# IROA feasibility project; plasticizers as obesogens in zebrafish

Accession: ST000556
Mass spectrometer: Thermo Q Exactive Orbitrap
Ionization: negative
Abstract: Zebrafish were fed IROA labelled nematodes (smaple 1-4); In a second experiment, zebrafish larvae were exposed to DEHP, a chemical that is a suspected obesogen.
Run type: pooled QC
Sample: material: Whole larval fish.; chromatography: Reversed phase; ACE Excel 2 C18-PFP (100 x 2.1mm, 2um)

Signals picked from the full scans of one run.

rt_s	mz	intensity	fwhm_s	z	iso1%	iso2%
889	241.055	1.1e5	3	1	12	2
889	497.092	5.4e4	3	1	39	62
889	112.989	5.0e4	3	-	-	-
889	507.122	4.2e4	3	1	38	26
889	166.040	2.9e4	3	1	11	-
889	167.038	2.6e4	3	-	-	-
889	211.046	2.5e4	3	-	-	-
889	285.065	2.4e4	3	1	20	-
889	879.591	1.8e4	31	-	-	-
890	94.924	1.9e4	28	-	-	-
890	91.022	1.7e4	7	-	-	-
890	345.185	5.5e4	3	1	32	-
890	311.201	7.5e4	2	1	22	-
890	240.911	1.7e4	100	-	-	-
892	297.244	2.5e4	3	-	-	-
892	326.902	1.7e4	202	-	-	-
892	878.590	3.2e4	181	-	-	-
892	92.928	2.7e4	181	-	-	-
893	146.924	2.2e4	138	-	-	-
893	299.260	3.4e4	3	1	21	-
893	94.980	1.7e4	11	-	-	-
894	90.999	2.0e4	5	-	-	-
896	180.900	4.2e4	166	-	-	-
897	112.989	4.8e4	4	-	-	-
897	249.149	4.1e4	3	1	18	-
897	164.836	2.0e4	91	-	-	-
898	297.244	6.0e4	3	1	20	-
898	92.007	6.0e4	3	-	-	-
899	481.105	1.6e4	9	1	34	-
900	112.998	4.6e4	2	-	-	-
900	126.881	2.5e4	116	-	-	-
900	128.878	1.7e4	80	-	-	-
901	92.007	6.2e4	3	-	-	-
902	92.025	9.4e4	19	-	-	-
902	91.030	3.8e4	13	-	-	-
902	90.999	1.9e4	11	-	-	-
902	758.049	4.4e4	2	1	38	26
902	741.058	2.4e4	2	1	36	24
902	812.581	1.9e4	140	-	-	-
902	160.842	5.7e4	114	-	-	-
